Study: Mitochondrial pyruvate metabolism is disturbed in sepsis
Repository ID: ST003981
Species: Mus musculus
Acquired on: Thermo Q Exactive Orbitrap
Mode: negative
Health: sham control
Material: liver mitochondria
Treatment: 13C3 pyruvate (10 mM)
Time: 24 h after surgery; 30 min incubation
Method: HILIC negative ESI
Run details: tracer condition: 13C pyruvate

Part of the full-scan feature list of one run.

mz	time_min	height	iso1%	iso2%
337.309	32.25	8.4e5	-	-
393.293	32.25	4.5e5	-	-
284.257	32.26	7.7e5	-	-
672.468	32.26	5.6e5	-	-
747.516	32.27	4.0e6	44	-
821.530	32.27	2.3e6	51	-
576.429	32.27	7.1e5	-	-
394.261	32.27	6.9e5	-	-
213.074	32.27	6.5e5	-	-
775.452	32.28	8.1e5	-	-
452.276	32.29	4.7e6	23	-
583.352	32.29	1.3e6	36	-
524.378	32.29	5.0e5	-	-
671.464	32.30	1.2e6	-	-
845.530	32.30	9.0e5	51	-
284.258	32.31	5.0e5	-	-
116.928	32.32	9.0e6	-	-
346.284	32.32	9.4e5	-	-
99.009	32.32	7.3e5	-	-
331.262	32.33	4.5e6	35	-
393.346	32.33	2.1e6	-	-
568.505	32.34	7.8e5	39	-
453.368	32.36	9.5e5	38	-
602.481	32.36	6.1e5	-	-
797.575	32.37	5.2e5	-	-
749.522	32.38	4.9e5	-	-
417.331	32.41	6.9e5	29	-
909.544	32.42	5.7e5	-	-
99.009	32.43	7.1e5	-	-
212.070	32.43	6.0e5	-	-
269.247	32.46	9.7e6	-	-
406.306	32.46	2.6e6	-	-
605.405	32.46	1.6e6	39	-
393.292	32.46	4.9e5	-	-
469.436	32.47	7.4e5	34	-
401.336	32.48	8.7e5	-	-
297.278	32.48	5.6e5	-	-
536.442	32.48	5.0e5	-	-
365.340	32.49	1.1e6	-	-
269.247	32.51	1.2e7	18	-
123.012	32.51	1.4e6	-	-
345.280	32.52	4.9e6	-	-
443.384	32.52	6.9e5	-	-
457.399	32.53	8.7e6	28	4
299.268	32.53	8.2e5	-	-
433.355	32.53	6.7e5	-	-
325.320	32.53	5.9e5	-	-
98.061	32.56	5.3e5	-	-
389.288	32.56	6.5e5	-	-
455.420	32.57	1.4e6	29	-
116.928	32.58	7.3e6	-	-
415.304	32.59	1.3e6	27	-
534.463	32.59	8.3e5	36	-
329.197	32.60	6.8e5	26	-
353.315	32.62	3.9e6	24	-
339.299	32.62	8.9e5	-	-
881.514	32.62	7.4e5	-	-
469.400	32.63	1.2e6	32	-
589.433	32.63	5.4e5	-	-
588.430	32.66	1.4e6	-	-
506.378	32.67	1.9e6	-	-
487.374	32.67	1.2e6	23	-
798.534	32.67	5.5e5	29	-
590.445	32.69	3.7e6	34	7
539.369	32.69	5.4e5	-	-
432.383	32.71	7.8e5	-	-
341.315	32.71	6.8e5	-	-
540.364	32.72	5.6e5	-	-
463.326	32.74	1.5e6	-	-
323.305	32.74	7.2e5	-	-
609.320	32.74	7.1e5	41	-
479.319	32.75	5.0e5	-	-
454.352	32.76	5.1e5	-	-
797.531	32.77	1.1e6	-	-
75.009	32.78	1.5e6	-	-
394.331	32.78	7.6e5	-	-
478.293	32.79	1.6e6	-	-
513.345	32.83	1.7e6	-	-
553.385	32.83	1.4e6	33	-
515.343	32.84	5.2e5	-	-
455.384	32.85	6.7e6	27	3
537.390	32.85	4.0e6	30	6
396.366	32.85	1.2e6	-	-
857.514	32.86	8.1e6	51	-
98.397	32.86	1.3e6	-	-
279.242	32.87	1.0e6	-	-
335.268	32.87	1.0e6	25	-
514.349	32.87	5.1e5	-	-
395.362	32.88	5.1e6	-	-
445.352	32.88	1.5e6	-	-
431.339	32.88	1.2e6	29	36
134.894	32.88	8.6e5	-	-
357.277	32.88	6.4e5	-	-
438.357	32.90	3.2e6	28	-
116.928	32.91	6.5e6	-	-
295.262	32.91	1.9e6	-	-
833.514	32.92	3.6e6	-	-
378.335	32.92	9.4e5	-	-
98.396	32.92	8.7e5	-	-
457.363	32.92	7.1e5	26	-
